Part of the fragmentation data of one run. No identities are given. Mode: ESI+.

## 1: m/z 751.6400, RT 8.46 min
> 236.1498/24.88
> 254.2837/10.76
> 409.1912/9.10
> 412.8958/11.18
> 470.3827/29.87
> 480.3658/18.02
> 488.3912/100.00
> 489.4023/40.00
> 492.9684/9.52
> 498.3809/40.50
> 499.3762/11.72
> 543.7505/10.05
> 648.8663/9.16
> 658.2361/10.70

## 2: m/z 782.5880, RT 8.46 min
> 86.0969/7.04
> 124.9992/6.31
> 184.0739/100.00
> 185.0757/6.18

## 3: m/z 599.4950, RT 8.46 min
> 81.0700/8.78
> 95.0873/6.79
> 160.0429/3.42
> 164.1526/3.85
> 189.1633/4.14
> 245.2215/5.42
> 263.2356/7.27
> 269.1398/3.40
> 399.0314/3.83
> 420.1793/4.63
> 452.1585/3.37
> 463.4428/3.81
> 501.6754/3.66
> 599.5040/100.00

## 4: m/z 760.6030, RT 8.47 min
> 86.0955/4.26
> 184.0739/100.00
> 185.0756/7.28
> 281.0524/6.28
> 480.3670/4.50
> 498.3833/6.80
> 561.6706/4.45
> 597.3929/4.20
> 760.6069/35.82

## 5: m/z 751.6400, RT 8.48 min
> 236.1513/21.61
> 365.1504/11.01
> 470.3920/12.95
> 488.4011/41.43
> 493.7396/10.12
> 498.3868/10.11
> 499.2899/16.21
> 570.0881/26.00
> 570.5627/12.23
> 636.5514/17.81
> 697.0734/10.60
> 707.7014/14.89
> 734.6846/13.44
> 751.6318/100.00

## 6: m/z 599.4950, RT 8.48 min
> 149.1310/100.00
> 246.8607/76.19
> 257.2372/64.51
> 263.2340/75.73
> 318.7896/83.69
> 444.2048/64.51
> 445.1320/73.39
> 474.8538/90.66
> 476.1984/56.09
> 478.6980/62.63
> 486.1838/55.13
> 513.9188/81.32
> 558.2759/95.87
> 560.9658/58.42

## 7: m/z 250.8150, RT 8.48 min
> 155.0844/10.29
> 171.1181/10.76
> 190.9998/19.80
> 192.9805/100.00
> 195.1158/24.76
> 201.0473/18.10
> 209.0063/16.89
> 209.0271/11.50
> 209.1266/9.97
> 209.1366/13.03
> 210.1359/9.85
> 210.9873/24.04
> 210.9970/20.42
> 211.9917/10.86

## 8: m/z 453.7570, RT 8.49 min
> 155.9931/31.76
> 254.8804/34.59
> 264.0440/29.59
> 326.9630/96.53
> 359.2713/39.16
> 370.9931/100.00
> 371.8096/28.49
> 372.7188/51.66
> 372.7539/28.49
> 412.3683/51.76
> 413.2635/52.49
> 414.2709/55.81
> 415.0351/59.86
> 439.7143/56.98

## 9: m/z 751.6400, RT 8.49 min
> 334.1473/80.47
> 406.3175/72.15
> 457.7365/91.12
> 470.3722/70.99
> 488.4025/85.55
> 509.6784/85.16
> 560.6063/96.41
> 561.9862/90.51
> 571.2329/100.00
> 585.8891/76.89
> 617.7903/70.99
> 618.8950/80.20
> 646.9177/86.38
> 700.8774/83.40

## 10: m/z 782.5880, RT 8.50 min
> 184.0718/100.00
> 185.0780/4.65
> 438.1391/4.97
> 457.5293/6.69
> 485.6908/6.69
> 497.5067/5.25
> 503.3662/5.76
> 522.2101/5.39
> 546.7266/5.30
> 590.4220/5.30
> 622.0062/7.48
> 622.0829/4.88
> 675.1115/5.81
> 782.5937/23.45

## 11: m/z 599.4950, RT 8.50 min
> 133.1018/8.33
> 175.1103/6.90
> 246.8697/7.43
> 318.7908/9.95
> 355.9796/7.14
> 365.2966/8.73
> 443.6650/7.71
> 443.6869/8.64
> 462.4054/6.88
> 471.2937/11.62
> 487.0890/6.34
> 516.6918/8.53
> 559.4258/7.78
> 599.5032/100.00

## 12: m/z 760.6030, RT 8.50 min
> 184.0721/100.00
> 265.0156/12.04
> 281.0507/10.96
> 335.1661/15.01
> 336.1780/19.32
> 341.0120/18.82
> 357.0652/13.40
> 498.3727/15.39
> 505.1270/12.49
> 521.7042/20.91
> 545.3296/13.76
> 559.1223/13.31
> 757.3900/12.31
> 760.6095/94.82

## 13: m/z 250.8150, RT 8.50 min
> 167.8581/14.54
> 182.1034/8.20
> 188.0235/8.06
> 192.9808/100.00
> 193.9798/8.82
> 194.9610/11.66
> 194.9809/8.50
> 195.1140/15.75
> 201.0441/16.64
> 209.0095/22.87
> 209.1294/17.35
> 210.9906/56.62
> 211.9980/9.62
> 212.9694/10.58

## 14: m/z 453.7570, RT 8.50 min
> 289.7847/36.11
> 298.8069/40.33
> 314.9538/33.76
> 327.7672/37.74
> 328.9690/61.43
> 334.7878/29.98
> 370.8448/30.13
> 370.9866/60.21
> 371.9832/29.81
> 411.3645/72.12
> 412.3669/43.48
> 413.2616/100.00
> 413.3690/40.65
> 414.3781/35.96

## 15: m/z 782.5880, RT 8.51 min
> 86.0941/7.31
> 86.1017/7.91
> 125.0000/9.45
> 184.0735/100.00
> 344.6548/11.91
> 368.0341/6.18
> 400.7127/7.10
> 501.1807/8.12
> 507.1963/6.95
> 600.5782/7.97
> 623.7886/8.48
> 650.7115/6.08
> 663.2529/6.13
> 723.1942/7.82

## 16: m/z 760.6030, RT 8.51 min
> 184.0745/100.00
> 237.0766/13.71
> 282.0458/13.96
> 341.0142/38.33
> 355.0613/24.85
> 356.0724/20.32
> 469.2386/14.47
> 496.3338/17.26
> 498.3773/19.03
> 521.0047/16.88
> 560.2632/14.34
> 563.6396/16.37
> 589.1078/17.14
> 760.5959/80.22

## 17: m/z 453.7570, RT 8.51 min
> 313.2716/29.71
> 329.8010/54.44
> 340.7495/29.32
> 348.2566/30.15
> 370.9839/61.91
> 371.8017/34.79
> 371.9903/46.26
> 372.7121/33.25
> 373.9478/37.08
> 413.2671/100.00
> 413.3615/31.40
> 414.2679/39.55
> 414.3719/43.48
> 415.0321/49.41

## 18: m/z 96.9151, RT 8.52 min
> 50.0734/100.00
> 64.0224/36.08
> 82.0790/40.92
> 90.0471/31.25

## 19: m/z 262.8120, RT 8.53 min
> 151.9215/100.00
> 159.0226/73.97
> 164.8718/30.76
> 182.9667/23.66
> 184.0071/21.26
> 204.9549/28.27
> 205.8987/24.50
> 205.9133/23.77
> 207.0371/96.24
> 223.0698/23.50
> 223.1162/84.38
> 223.9055/30.40
> 224.0410/24.32
> 230.9936/24.44

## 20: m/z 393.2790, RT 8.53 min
> 211.1390/7.22
> 227.1348/9.21
> 253.1516/7.20
> 254.8713/30.17
> 267.1733/7.80
> 268.1827/100.00
> 269.1787/14.65
> 269.1949/15.38
> 309.1480/10.70
> 311.1321/7.88
> 311.1654/6.15
> 311.2365/7.03
> 314.7933/9.05
> 337.2928/6.60

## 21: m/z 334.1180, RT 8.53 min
> 172.8625/76.71
> 209.8714/13.98
> 215.8656/14.10
> 217.8601/100.00
> 219.8561/19.46
> 226.8737/29.08
> 251.0685/27.98
> 252.8293/46.29
> 253.8357/67.19
> 254.8258/22.83
> 254.8534/14.29
> 255.8332/28.05
> 276.9660/63.82
> 293.8560/17.81

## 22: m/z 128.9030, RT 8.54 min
> 72.9364/16.34
> 74.9375/68.41
> 87.0032/79.89
> 103.0524/25.20
> 113.9564/26.75
> 113.9652/100.00
> 127.0542/42.49

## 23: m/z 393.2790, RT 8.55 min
> 172.8595/14.10
> 228.1440/14.01
> 254.8679/14.33
> 267.1740/16.64
> 268.1779/100.00
> 268.1900/33.79
> 269.1898/40.95
> 296.8077/13.70
> 310.1476/19.55
> 311.1604/18.68
> 311.1786/15.05
> 313.8105/14.33
> 314.8009/29.14
> 351.0120/17.86

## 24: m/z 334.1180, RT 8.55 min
> 172.8632/37.35
> 173.8660/36.72
> 210.8675/19.97
> 217.8589/100.00
> 226.8764/38.82
> 235.8699/23.06
> 250.8589/21.94
> 251.0714/18.32
> 252.8281/30.81
> 253.8401/36.55
> 254.8765/20.36
> 255.8445/17.93
> 275.9637/15.12
> 276.9655/38.06

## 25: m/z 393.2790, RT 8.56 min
> 200.9869/30.23
> 223.1521/22.37
> 251.1788/18.62
> 267.1746/22.01
> 268.1848/100.00
> 269.1882/56.71
> 305.2163/19.95
> 309.1471/23.71
> 311.1330/26.70
> 311.1643/55.01
> 312.8041/26.19
> 313.1077/31.08
> 314.8013/24.07
> 318.7919/19.24

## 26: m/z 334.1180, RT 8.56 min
> 172.8616/63.18
> 173.8722/24.29
> 210.8719/38.45
> 217.8587/100.00
> 226.8738/76.32
> 250.8669/21.89
> 253.0869/38.33
> 253.8369/33.13
> 253.8523/24.48
> 254.8558/47.41
> 254.8814/23.29
> 255.8291/16.43
> 275.9599/27.49
> 276.9672/82.13

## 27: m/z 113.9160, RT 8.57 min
> 89.0416/100.00

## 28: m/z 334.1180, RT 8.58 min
> 172.8625/30.74
> 173.8661/25.54
> 180.8707/23.71
> 188.8564/23.95
> 210.8680/37.72
> 217.8618/61.52
> 226.8733/64.99
> 246.8598/25.37
> 250.8622/22.16
> 252.8312/31.18
> 253.8402/52.59
> 254.8648/93.65
> 275.9572/34.06
> 276.9667/100.00

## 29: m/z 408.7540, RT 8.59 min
> 170.0018/22.57
> 252.7989/23.96
> 268.1202/26.81
> 274.8069/33.84
> 296.7698/32.06
> 310.1610/27.71
> 318.7911/100.00
> 326.1666/22.25
> 327.2150/61.91
> 328.2212/22.46
> 328.9352/31.35
> 335.1614/86.04
> 346.9762/23.01
> 368.2367/23.01

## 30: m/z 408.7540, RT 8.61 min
> 170.0026/30.25
> 184.0177/47.80
> 265.8805/35.67
> 268.8142/20.56
> 318.7950/53.52
> 325.1469/21.89
> 326.1505/40.01
> 326.7809/24.40
> 328.9446/29.39
> 330.7967/30.05
> 335.1655/100.00
> 336.1650/30.05
> 368.2401/28.93
> 369.0011/22.44

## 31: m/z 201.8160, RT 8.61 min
> 80.9460/31.47
> 97.9629/100.00
> 117.9337/19.12
> 120.9753/30.86
> 121.9749/23.03
> 122.9774/30.86
> 141.9576/17.93
> 159.9573/17.05
> 160.0071/27.93
> 161.9885/25.42
> 162.0020/54.83
> 164.0023/65.87
> 171.0684/23.23
> 190.0757/29.20

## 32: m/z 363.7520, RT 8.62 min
> 97.9668/29.74
> 229.8595/52.20
> 233.2723/26.03
> 241.0866/33.42
> 247.8247/27.27
> 274.7948/52.15
> 282.1234/26.39
> 283.0920/31.54
> 283.1040/34.96
> 286.0409/37.82
> 290.8048/26.76
> 314.7921/28.32
> 318.7937/100.00
> 325.1477/32.71

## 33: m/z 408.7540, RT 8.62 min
> 111.9994/36.16
> 170.0018/35.79
> 246.8648/42.02
> 288.2845/38.53
> 314.8063/30.52
> 318.7922/100.00
> 320.7879/40.92
> 325.1424/29.57
> 327.0851/29.86
> 327.2135/41.33
> 328.1597/39.01
> 335.1618/67.33
> 335.1739/39.38
> 370.8416/31.64

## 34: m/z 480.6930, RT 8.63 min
> 205.0225/28.61
> 246.8623/39.38
> 274.8007/26.32
> 290.7862/24.21
> 318.7940/38.62
> 326.7990/100.00
> 352.8607/27.86
> 398.7688/27.08
> 400.1953/32.25
> 401.0360/48.61
> 402.2024/62.94
> 441.2863/29.05
> 441.3140/33.96
> 442.3104/47.92

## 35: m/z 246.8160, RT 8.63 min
> 144.9155/22.18
> 173.8646/8.42
> 188.0240/9.38
> 188.9056/100.00
> 192.9771/10.53
> 201.0447/15.21
> 206.9188/66.94
> 207.0305/12.07
> 207.9973/8.29
> 209.0084/12.19
> 210.9908/12.48
> 217.8608/9.40
> 233.1302/8.29
> 235.1467/10.18

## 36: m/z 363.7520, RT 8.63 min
> 209.1330/28.56
> 214.0432/32.84
> 214.8685/30.05
> 229.8636/69.87
> 230.8701/78.61
> 248.8563/37.21
> 270.8813/29.49
> 274.7968/33.86
> 280.0158/29.30
> 281.1251/48.63
> 283.0938/36.99
> 316.7933/26.15
> 318.7915/100.00
> 326.9653/39.89

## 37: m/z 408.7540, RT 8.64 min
> 141.9695/26.05
> 184.0177/19.02
> 218.8759/17.19
> 246.8600/32.23
> 267.0998/20.09
> 282.8989/22.57
> 285.7927/17.61
> 295.8027/18.53
> 297.9035/16.56
> 325.1335/19.57
> 333.1596/16.31
> 335.1674/100.00
> 337.1763/17.69
> 337.1913/17.92

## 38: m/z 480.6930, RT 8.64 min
> 307.8217/22.47
> 318.7890/44.68
> 326.8031/67.53
> 345.7225/26.71
> 351.2122/26.34
> 359.7889/29.98
> 363.2986/35.91
> 398.8721/38.60
> 400.2024/38.28
> 400.8024/45.78
> 402.2065/100.00
> 418.7202/22.47
> 441.2947/80.32
> 467.9925/30.03

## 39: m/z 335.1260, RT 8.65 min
> 146.9368/19.82
> 210.8662/39.01
> 212.8278/21.96
> 212.8636/39.89
> 216.8837/22.57
> 217.8603/70.07
> 226.8744/100.00
> 252.8244/24.72
> 253.0847/33.23
> 253.8371/24.08
> 253.8578/55.96
> 254.8673/60.94
> 256.8586/64.89
> 276.9691/26.22

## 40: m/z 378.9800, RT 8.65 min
> 141.9504/26.10
> 226.8678/12.29
> 246.8050/20.65
> 251.1831/10.96
> 254.8340/10.98
> 274.8016/59.47
> 276.7989/15.50
> 298.8228/10.69
> 318.7821/32.67
> 318.7975/37.28
> 335.1650/30.71
> 337.1802/100.00
> 338.1922/21.75
> 341.0139/57.13

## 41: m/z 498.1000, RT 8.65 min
> 141.9634/41.97
> 244.7967/41.55
> 298.9712/56.49
> 312.9179/38.65
> 318.7900/94.38
> 356.7973/44.46
> 357.8594/38.65
> 390.8054/41.97
> 407.7501/66.46
> 415.0388/55.86
> 434.0831/100.00
> 436.0797/48.61
> 452.0954/40.58
> 456.0867/78.52

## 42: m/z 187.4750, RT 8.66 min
> 97.9707/51.81
> 104.9551/100.00
> 105.9780/49.07
> 107.9505/40.43
> 107.9696/20.96
> 108.9424/34.64
> 108.9735/23.18
> 113.9645/60.79
> 122.9724/23.99
> 139.9782/18.82
> 143.0166/24.35
> 145.9824/34.33
> 148.9858/28.78
> 149.9750/84.13

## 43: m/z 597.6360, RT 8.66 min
> 109.0992/44.48
> 247.2413/60.30
> 273.8017/51.66
> 274.8044/38.75
> 279.1639/52.15
> 318.7896/100.00
> 354.7619/50.73
> 397.7946/42.11
> 405.2386/62.21
> 406.6929/38.75
> 428.1948/50.73
> 444.7719/54.54
> 450.6737/50.49
> 475.3523/50.24

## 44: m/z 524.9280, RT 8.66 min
> 218.0177/13.73
> 290.7917/12.94
> 318.7816/20.70
> 318.7967/30.18
> 319.8037/17.43
> 335.1713/13.98
> 336.1801/22.13
> 337.1748/18.87
> 337.1923/13.17
> 349.7441/35.99
> 437.7196/21.26
> 443.0793/49.71
> 483.1132/100.00
> 484.1193/30.96

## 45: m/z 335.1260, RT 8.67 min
> 146.9370/27.49
> 210.8665/33.37
> 212.8277/28.12
> 217.8630/42.85
> 226.8737/65.48
> 251.0212/49.19
> 253.8548/24.28
> 254.8633/100.00
> 255.0724/25.93
> 255.8531/22.95
> 256.8544/56.93
> 275.9601/26.22
> 276.9625/31.59
> 297.1113/18.58

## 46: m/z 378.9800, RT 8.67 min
> 194.0815/26.15
> 228.8659/14.86
> 246.8021/25.05
> 252.8266/15.10
> 274.7954/37.94
> 290.8044/16.88
> 297.1179/24.83
> 318.7934/100.00
> 319.7941/22.07
> 335.1643/28.42
> 337.1813/74.46
> 338.1888/39.48
> 341.0154/58.69
> 359.0250/15.36

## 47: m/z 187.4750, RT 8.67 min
> 96.9576/14.11
> 98.9565/13.92
> 102.9733/20.57
> 104.9511/100.00
> 107.9525/18.35
> 108.9374/15.10
> 108.9501/27.00
> 112.9554/28.96
> 122.9738/22.49
> 146.9897/12.44
> 147.9738/16.75
> 149.9571/15.06
> 149.9695/31.93
> 165.9776/13.39

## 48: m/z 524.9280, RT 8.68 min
> 318.7871/35.03
> 337.1687/23.44
> 337.1840/35.62
> 349.7373/17.19
> 352.2403/15.97
> 371.7988/19.03
> 436.7212/16.96
> 437.7237/20.30
> 439.7143/16.75
> 443.0946/36.35
> 445.7868/15.33
> 483.0800/28.15
> 483.1158/100.00
> 484.1208/65.62

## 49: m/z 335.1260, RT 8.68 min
> 172.8625/24.78
> 180.8709/28.44
> 210.8646/54.30
> 217.8592/29.42
> 226.8756/100.00
> 247.9665/26.32
> 251.0210/38.48
> 253.0820/32.89
> 253.8511/56.79
> 254.8624/69.09
> 255.8679/25.61
> 256.8595/77.49
> 276.9651/55.42
> 295.0147/28.25

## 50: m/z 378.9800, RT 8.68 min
> 246.8067/19.89
> 252.8233/60.99
> 268.8717/24.50
> 274.8011/71.53
> 281.0890/15.04
> 318.7906/92.58
> 320.7901/22.56
> 335.1693/25.83
> 337.1693/60.16
> 337.1843/100.00
> 338.1694/22.25
> 338.1891/18.65
> 341.0091/77.49
> 341.0284/21.15

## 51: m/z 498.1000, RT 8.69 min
> 247.8624/44.56
> 274.7985/62.40
> 300.9110/69.92
> 318.7933/40.82
> 334.1611/72.80
> 342.2047/44.19
> 400.7866/41.72
> 415.0443/42.46
> 419.0703/41.97
> 434.0767/70.12
> 434.0966/52.34
> 436.1006/41.21
> 452.0899/100.00
> 457.0584/58.30

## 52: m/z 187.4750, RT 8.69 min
> 96.9590/23.16
> 104.0452/19.97
> 104.9535/100.00
> 105.9776/23.40
> 107.9707/24.72
> 113.9670/61.47
> 119.9775/31.40
> 121.9760/34.25
> 122.9682/19.67
> 126.9677/19.35
> 139.9868/29.81
> 145.9841/17.44
> 149.9658/15.86
> 163.1168/18.08

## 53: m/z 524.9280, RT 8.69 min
> 318.7893/57.86
> 318.8021/23.49
> 337.1802/34.40
> 339.9684/26.12
> 349.7398/34.28
> 401.7148/32.57
> 436.7262/27.32
> 437.7231/41.89
> 443.0759/53.66
> 443.0918/32.86
> 444.0785/26.25
> 445.8193/26.64
> 483.1083/100.00
> 484.1079/71.63

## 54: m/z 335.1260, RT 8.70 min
> 210.8662/50.49
> 215.8293/40.53
> 217.8594/38.35
> 226.8752/100.00
> 251.0246/74.61
> 253.0900/25.27
> 253.8531/44.14
> 254.8488/24.83
> 254.8689/40.48
> 255.0644/36.47
> 255.8565/45.24
> 256.8593/44.41
> 275.9657/23.93
> 276.9666/51.37

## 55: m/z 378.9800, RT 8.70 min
> 246.8043/14.49
> 252.8297/20.18
> 274.8032/74.41
> 275.8050/20.09
> 294.2334/10.83
> 297.1114/20.61
> 318.7937/71.73
> 333.1461/13.67
> 335.1790/19.36
> 336.1737/14.26
> 337.1813/100.00
> 338.1882/25.24
> 340.2422/11.78
> 341.0164/47.61

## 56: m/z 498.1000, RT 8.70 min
> 281.7988/49.54
> 318.7957/86.13
> 328.9761/36.33
> 355.2490/56.01
> 389.7422/33.11
> 396.0685/36.25
> 414.8206/33.03
> 415.0446/55.71
> 434.0810/100.00
> 435.0898/43.46
> 452.0920/41.77
> 453.1028/62.06
> 454.1076/43.92
> 477.9400/33.33

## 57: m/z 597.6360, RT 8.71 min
> 195.1252/54.98
> 201.9874/51.22
> 264.0523/54.98
> 265.1231/53.37
> 316.8050/49.58
> 318.7801/66.02
> 318.7960/100.00
> 409.0574/59.81
> 410.6882/53.37
> 458.6732/65.23
> 467.1484/54.44
> 512.6993/61.77
> 517.9667/57.67
> 553.0354/53.37

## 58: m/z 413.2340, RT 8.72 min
> 172.8657/25.39
> 267.9049/22.08
> 268.9909/22.26
> 272.2581/24.64
> 276.7776/30.16
> 326.9651/100.00
> 328.9728/25.50
> 333.1439/28.87
> 334.0303/28.87
> 334.8357/26.12
> 335.1444/27.74
> 335.1693/36.90
> 337.9722/34.41
> 371.9830/28.52

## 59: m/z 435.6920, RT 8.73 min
> 246.8612/16.14
> 285.1759/13.73
> 310.1653/14.95
> 311.1653/100.00
> 312.1699/53.81
> 318.7927/28.54
> 330.7889/15.17
> 334.0222/14.12
> 335.0272/16.15
> 353.1772/27.08
> 353.7538/13.43
> 396.0204/18.42
> 397.2926/75.59
> 398.2926/14.28

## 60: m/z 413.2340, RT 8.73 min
> 252.8151/14.48
> 286.7946/23.48
> 297.7878/17.80
> 301.1397/29.10
> 318.7969/21.96
> 326.9631/100.00
> 330.8928/15.60
> 332.8918/16.37
> 334.8316/46.26
> 335.1647/24.32
> 335.3498/19.68
> 356.9626/13.92
> 370.9541/18.15
> 373.9693/14.06

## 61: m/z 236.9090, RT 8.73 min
> 113.9646/7.84
> 122.9311/15.47
> 124.9294/8.27
> 150.9644/6.15
> 154.9681/7.15
> 194.9301/5.74
> 195.0890/21.00
> 195.9324/100.00
> 196.0947/5.81
> 196.9329/10.00
> 197.9294/86.13
> 198.9265/7.28
> 199.9249/7.71
> 213.9368/6.46

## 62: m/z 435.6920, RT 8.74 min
> 155.0356/7.70
> 173.0429/8.34
> 201.8647/16.63
> 285.1665/19.78
> 310.1467/9.42
> 311.1679/100.00
> 312.1681/64.55
> 316.8185/8.72
> 318.7908/17.07
> 330.7924/15.45
> 353.1750/22.80
> 353.7581/10.19
> 354.1738/27.03
> 397.2899/62.21

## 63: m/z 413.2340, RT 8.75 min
> 246.8639/21.23
> 299.7933/30.78
> 308.3759/30.40
> 313.9923/21.05
> 314.7869/19.68
> 318.7906/28.43
> 326.9558/23.25
> 326.9680/72.92
> 332.1589/31.75
> 332.8438/29.03
> 334.8387/100.00
> 335.1666/72.09
> 372.9684/28.39
> 395.3687/19.28

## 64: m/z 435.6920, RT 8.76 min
> 201.8678/12.82
> 285.1708/19.38
> 311.1633/100.00
> 312.1704/54.93
> 313.1690/27.17
> 318.7953/20.25
> 330.7883/17.44
> 334.0196/16.50
> 343.7915/13.61
> 353.1771/22.86
> 353.7587/12.55
> 356.1788/13.55
> 397.2928/68.46
> 398.2904/23.47

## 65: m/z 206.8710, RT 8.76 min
> 96.9613/100.00
> 97.9694/18.18
> 126.9576/21.41
> 128.9533/34.89
> 132.0413/18.47
> 137.9866/20.24
> 147.1143/17.30
> 164.0588/18.47
> 165.0012/31.67
> 165.9623/16.13
> 166.0781/14.95
> 169.9738/12.67
> 181.9816/14.66
> 192.1055/21.12

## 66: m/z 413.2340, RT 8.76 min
> 282.7375/39.17
> 312.0358/42.64
> 314.8041/59.33
> 326.9710/81.61
> 327.9662/57.36
> 329.0940/44.57
> 333.1490/87.04
> 334.8364/47.28
> 334.8817/47.68
> 335.1776/100.00
> 371.8005/46.89
> 372.9738/46.14
> 396.3750/42.24
> 397.1198/41.85

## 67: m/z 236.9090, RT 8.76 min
> 113.9403/5.86
> 122.9332/8.66
> 168.9289/6.06
> 181.0098/5.81
> 195.0855/22.92
> 195.9300/100.00
> 196.9308/13.35
> 196.9388/7.53
> 197.0030/6.26
> 197.9299/77.05
> 199.9260/8.21
> 213.9383/7.86
> 213.9507/6.55
> 215.9376/5.26

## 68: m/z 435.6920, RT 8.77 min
> 155.9839/12.76
> 201.8650/10.79
> 231.8959/13.17
> 274.7964/15.42
> 308.7615/13.23
> 311.1658/100.00
> 312.1666/25.76
> 318.7906/20.83
> 330.7891/11.00
> 331.8022/12.56
> 334.0182/17.02
> 353.8814/14.70
> 397.2968/68.90
> 398.2974/11.40

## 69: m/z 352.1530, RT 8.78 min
> 108.1220/30.13
> 194.0792/52.93
> 195.0129/26.61
> 242.8339/29.32
> 254.8681/100.00
> 255.8679/45.70
> 267.0002/42.50
> 269.0799/34.89
> 272.8804/42.07
> 290.9587/25.73
> 295.8359/29.96
> 310.1488/31.69
> 311.0753/28.44
> 311.1277/40.28

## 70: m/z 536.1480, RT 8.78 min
> 274.8066/4.64
> 281.0494/43.77
> 282.0489/11.90
> 318.7904/9.78
> 319.7943/4.68
> 341.0117/4.93
> 363.7896/5.66
> 408.7794/7.29
> 415.0397/8.66
> 453.7843/5.70
> 455.0992/21.69
> 457.0967/100.00
> 475.1042/4.68
> 504.1158/4.30

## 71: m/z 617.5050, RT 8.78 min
> 245.2339/10.33
> 381.6888/16.11
> 404.8519/7.96
> 455.4451/8.53
> 495.1410/9.38
> 516.4971/10.71
> 531.0289/7.96
> 575.3944/10.05
> 593.1649/9.95
> 593.3459/8.15
> 599.4923/14.40
> 602.1329/9.95
> 612.5372/8.25
> 617.5106/100.00

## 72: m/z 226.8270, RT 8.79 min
> 81.0676/18.40
> 97.9672/26.83
> 99.9689/39.33
> 101.9642/29.66
> 132.9704/99.41
> 141.9954/32.74
> 166.9978/44.17
> 167.0119/20.95
> 176.0179/52.34
> 185.0170/26.95
> 188.0257/40.33
> 197.0307/31.74
> 201.0366/21.85
> 201.0489/100.00

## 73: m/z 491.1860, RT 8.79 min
> 248.9457/8.05
> 274.8036/67.29
> 291.8092/6.85
> 316.7928/6.30
> 318.7917/100.00
> 319.7985/16.26
> 320.7974/14.01
> 323.7441/6.92
> 357.3407/6.25
> 363.7887/23.50
> 372.3042/8.11
> 408.7863/43.77
> 410.2757/6.47
> 437.6845/9.17

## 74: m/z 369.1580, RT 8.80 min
> 218.8681/9.93
> 226.8762/9.86
> 227.8674/15.67
> 242.8340/18.74
> 266.9976/12.82
> 267.0117/15.12
> 274.8935/9.78
> 286.9800/9.25
> 290.8957/21.04
> 326.9654/34.94
> 327.2705/9.85
> 327.9586/11.72
> 331.1743/15.75
> 355.0710/100.00

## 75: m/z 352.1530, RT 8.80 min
> 156.9971/46.46
> 164.8738/34.11
> 194.0775/85.74
> 210.8796/42.53
> 242.8260/100.00
> 242.8395/33.50
> 254.8729/57.47
> 256.8308/35.23
> 263.1851/30.74
> 266.9977/46.00
> 267.8165/41.06
> 270.8230/56.69
> 270.8411/52.73
> 272.8784/91.46

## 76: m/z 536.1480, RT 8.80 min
> 281.0497/52.10
> 282.0463/10.10
> 318.7965/7.89
> 363.7884/9.28
> 383.1188/5.69
> 415.0504/4.11
> 415.7479/5.58
> 417.0387/4.94
> 454.1311/4.42
> 455.0899/10.43
> 456.1048/5.55
> 457.0970/100.00
> 458.1032/7.73
> 475.1164/4.67

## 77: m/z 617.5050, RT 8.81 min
> 402.8979/100.00
> 440.7307/37.65
> 444.0120/66.25
> 447.6745/40.54
> 491.4194/34.91
> 495.1532/34.11
> 501.7686/30.98
> 508.6686/29.81
> 512.3982/30.19
> 526.9435/32.95
> 529.0187/33.72
> 575.4205/49.40
> 577.4196/51.37
> 599.5104/30.09

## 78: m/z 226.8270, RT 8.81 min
> 97.9708/49.24
> 98.9640/38.60
> 99.9708/24.30
> 117.9353/29.44
> 139.9829/21.42
> 142.9041/22.00
> 143.9544/37.11
> 167.0097/44.26
> 173.9975/34.67
> 176.0075/29.59
> 187.0258/24.98
> 188.0222/73.58
> 197.0280/29.83
> 201.0419/100.00

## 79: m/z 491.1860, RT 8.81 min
> 246.8206/6.29
> 267.9462/8.94
> 273.7899/7.89
> 274.8020/60.11
> 318.7900/100.00
> 318.9138/12.94
> 319.7858/7.07
> 335.1535/6.25
> 362.8368/6.03
> 363.7934/7.56
> 408.7812/15.31
> 408.7979/22.45
> 435.7186/6.27
> 453.1019/9.70

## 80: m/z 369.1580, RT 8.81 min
> 73.0477/14.22
> 172.8567/7.42
> 189.0262/10.82
> 242.8268/11.18
> 266.9995/56.10
> 270.8200/7.42
> 271.9261/7.35
> 281.0487/7.29
> 308.1799/11.24
> 326.9576/8.00
> 327.9641/6.67
> 330.1717/8.56
> 331.1691/10.33
> 355.0716/100.00

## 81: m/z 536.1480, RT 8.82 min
> 221.0738/6.38
> 281.0508/34.69
> 282.0515/5.52
> 316.7974/4.27
> 318.7939/7.23
> 363.7937/6.41
> 379.7696/4.60
> 415.0319/12.66
> 453.7855/13.37
> 455.1078/10.31
> 457.0978/100.00
> 462.0701/4.30
> 475.1079/7.20
> 497.1281/4.98

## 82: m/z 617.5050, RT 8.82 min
> 191.0199/8.40
> 230.8977/11.33
> 340.2907/7.26
> 387.3311/9.46
> 440.4131/7.01
> 478.8491/8.15
> 506.4561/9.78
> 552.6611/7.09
> 575.0628/7.68
> 575.3871/6.59
> 577.4095/12.15
> 578.4099/9.05
> 589.1572/6.85
> 617.5126/100.00

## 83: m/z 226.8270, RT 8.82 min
> 97.9721/37.35
> 99.9701/55.03
> 113.9592/47.49
> 132.9739/83.50
> 141.9556/87.84
> 145.9278/100.00
> 150.9808/69.97
> 167.0071/77.69
> 173.8698/42.31
> 176.0135/52.59
> 188.0257/84.13
> 201.0410/80.32
> 201.0529/68.95
> 210.9992/35.82

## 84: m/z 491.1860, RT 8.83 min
> 274.8040/21.14
> 318.7802/33.37
> 318.7953/100.00
> 319.7958/19.34
> 320.7920/12.30
> 333.1714/14.49
> 335.1648/10.98
> 336.8108/15.89
> 342.7961/17.40
> 359.7704/11.24
> 403.2058/17.93
> 408.7895/49.00
> 411.7899/11.13
> 450.8209/10.95

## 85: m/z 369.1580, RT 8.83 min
> 172.8629/8.40
> 218.8697/25.32
> 248.8481/7.10
> 266.9836/7.39
> 267.0031/43.12
> 267.9953/7.27
> 286.9835/8.08
> 326.9752/10.25
> 327.9756/9.34
> 328.1506/8.97
> 328.9618/9.53
> 330.1700/7.24
> 331.1439/8.91
> 355.0685/100.00

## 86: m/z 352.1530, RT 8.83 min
> 172.8612/18.38
> 194.0785/52.25
> 195.0796/16.70
> 210.8679/28.37
> 221.9846/19.14
> 242.8304/15.04
> 246.8545/20.62
> 254.8701/100.00
> 254.8812/33.47
> 266.9972/74.27
> 269.0798/20.96
> 272.8709/17.49
> 312.0222/17.16
> 344.4164/14.59

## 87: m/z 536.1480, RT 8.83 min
> 281.0502/27.10
> 281.1849/5.89
> 282.0580/9.35
> 318.7925/19.53
> 363.7842/8.87
> 363.7982/4.86
> 415.0281/6.59
> 416.0320/4.11
> 455.0988/18.27
> 456.1034/4.28
> 457.0948/100.00
> 475.1071/8.72

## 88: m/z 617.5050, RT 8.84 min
> 123.1158/8.58
> 303.1083/8.58
> 363.8044/9.38
> 382.3539/7.70
> 388.7317/7.70
> 398.8593/7.79
> 452.6872/8.32
> 492.0146/10.00
> 498.6886/7.97
> 531.5092/10.17
> 575.0263/11.05
> 576.0435/8.94
> 599.4995/8.67
> 617.5086/100.00

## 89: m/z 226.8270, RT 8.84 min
> 97.9686/45.76
> 111.1086/30.88
> 114.9752/34.03
> 132.9797/32.03
> 141.9930/65.20
> 143.9591/55.75
> 146.9961/48.89
> 176.0130/53.77
> 185.9864/33.17
> 186.9440/33.94
> 188.0293/45.76
> 192.9718/34.43
> 192.9845/78.61
> 201.0474/100.00

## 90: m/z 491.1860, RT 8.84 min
> 274.8005/31.45
> 318.7947/100.00
> 319.8008/8.42
> 330.9271/6.64
> 333.1747/6.92
> 335.1646/9.80
> 337.1866/6.38
> 363.7606/11.76
> 363.7897/7.46
> 371.8025/8.06
> 408.7882/38.23
> 412.9168/9.40
> 445.2895/6.62
> 449.1298/5.59

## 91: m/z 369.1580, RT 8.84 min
> 157.8789/6.92
> 172.8571/10.67
> 213.9028/8.53
> 218.8649/19.65
> 244.8879/7.82
> 246.0275/7.11
> 266.9955/54.05
> 267.0119/17.97
> 327.0801/14.16
> 330.1159/8.60
> 332.1364/8.81
> 332.1592/11.60
> 355.0678/100.00
> 356.0700/11.64

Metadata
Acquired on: Xevo TQ MS
Run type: pooled QC
Title: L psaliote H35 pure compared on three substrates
